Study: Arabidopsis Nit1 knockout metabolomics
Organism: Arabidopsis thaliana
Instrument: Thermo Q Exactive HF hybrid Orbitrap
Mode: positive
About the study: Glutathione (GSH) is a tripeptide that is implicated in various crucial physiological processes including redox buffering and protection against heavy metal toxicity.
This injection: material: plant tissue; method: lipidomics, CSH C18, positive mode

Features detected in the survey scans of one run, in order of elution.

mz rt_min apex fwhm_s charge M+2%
214.0804 6.56 1.6e6 44 - -
301.1414 6.58 3.5e6 10 1 2
761.7017 6.58 1.2e6 4 1 -
800.6575 6.58 3.0e6 5 1 -
824.6179 6.58 1.7e6 4 1 16
805.6128 6.58 1.5e6 4 1 -
434.8256 6.58 1.0e6 4 2 -
413.2668 6.58 8.6e5 10 - -
753.6180 6.59 2.2e6 4 1 11
776.6937 6.59 7.1e5 3 1 -
868.6441 6.59 6.3e5 3 1 -
748.6614 6.60 4.2e6 4 1 14
798.6024 6.60 3.7e6 4 1 14
654.6044 6.60 2.5e6 7 1 8
702.6022 6.60 1.6e6 7 1 -
848.6598 6.60 1.6e6 4 1 14
826.6779 6.60 1.2e6 4 1 -
363.2688 6.60 1.1e6 4 1 -
676.5848 6.60 9.0e5 7 1 -
820.5854 6.61 9.6e5 4 1 23
695.6141 6.62 3.0e6 6 1 -
562.5357 6.62 1.9e6 4 1 10
327.3051 6.62 1.3e6 5 1 -
285.2581 6.62 7.6e5 7 1 -
608.5783 6.63 6.8e5 4 1 -
585.5016 6.63 6.5e5 4 1 -
822.6444 6.63 6.3e5 4 1 -
758.6828 6.63 6.0e5 8 - -
735.6069 6.64 1.3e6 5 1 -
635.6140 6.64 1.2e6 3 1 12
675.6071 6.64 5.9e5 3 1 -
807.6312 6.65 7.0e5 3 1 -
209.0811 6.65 6.6e5 4 - -
802.6698 6.65 6.1e5 7 1 -
629.5128 6.65 5.7e5 3 1 -
624.5573 6.66 1.6e6 3 1 -
191.0707 6.66 5.3e5 4 - -
811.6728 6.67 1.8e6 5 - -
805.5894 6.67 1.7e6 4 1 18
475.4309 6.67 1.7e6 4 1 -
599.4831 6.67 1.7e6 3 1 7
788.6095 6.67 1.1e6 4 - -
847.5752 6.67 9.6e5 3 1 52
748.6170 6.67 9.2e5 4 - -
395.2952 6.67 7.2e5 4 1 -
350.2548 6.67 7.0e5 60 - -
625.4990 6.67 6.8e5 4 1 -
187.4026 6.67 6.3e5 4 - -
299.2011 6.67 5.9e5 4 - -
558.4401 6.67 5.9e5 3 - -
1147.3287 6.67 5.8e5 3 1 46
177.1641 6.67 5.7e5 5 - -
857.6046 6.67 5.3e5 3 - -
766.6527 6.68 4.8e6 4 - -
191.1069 6.68 4.0e6 4 1 -
407.3678 6.68 1.8e6 4 1 -
131.1626 6.68 1.7e6 10 - -
339.3053 6.68 1.4e6 5 1 -
151.0756 6.68 1.3e6 4 1 -
531.4208 6.68 1.2e6 4 - -
489.3737 6.68 1.1e6 4 1 -
205.1226 6.68 1.0e6 5 1 -
271.2425 6.68 1.0e6 4 - -
557.4365 6.68 9.4e5 4 - -
217.1953 6.68 9.0e5 5 1 -
463.3579 6.68 8.0e5 4 1 -
668.5495 6.68 7.4e5 4 1 -
203.1797 6.68 7.3e5 4 - -
463.4305 6.68 6.7e5 7 1 -
287.2010 6.68 6.1e5 5 - -
353.3209 6.68 6.0e5 4 1 -
163.1483 6.68 5.9e5 4 - -
355.2638 6.68 5.8e5 4 1 -
613.4986 6.68 5.7e5 3 1 -
529.4050 6.68 5.4e5 4 - -
141.0006 6.69 4.1e6 21 - -
214.1020 6.69 1.5e6 40 - -
214.0742 6.69 6.1e5 17 - -
580.5463 6.69 1.6e6 8 1 -
216.0949 6.69 9.5e5 62 - -
421.3106 6.69 7.9e5 4 1 -
480.5146 6.70 1.4e6 3 1 -
667.5457 6.70 1.4e6 4 - -
543.4933 6.70 1.2e6 4 1 -
395.3679 6.70 8.9e5 5 - -
196.1616 6.70 6.3e5 5 2 -
532.4230 6.70 6.2e5 3 - -
892.6861 6.71 2.9e6 7 1 19
698.6325 6.71 2.1e6 8 - -
734.6732 6.71 5.7e5 2 - -
812.6205 6.71 1.8e6 4 1 -
708.6512 6.71 1.0e6 5 1 -
692.5989 6.71 7.9e5 4 1 -
862.6184 6.71 7.0e5 4 1 -
475.4151 6.73 4.4e6 4 1 7
576.5362 6.74 4.7e6 4 1 7
419.3525 6.74 1.7e6 4 1 -
531.4774 6.74 1.5e6 4 1 -
137.1234 6.74 7.3e5 4 - -
425.2958 6.74 6.1e5 4 1 -
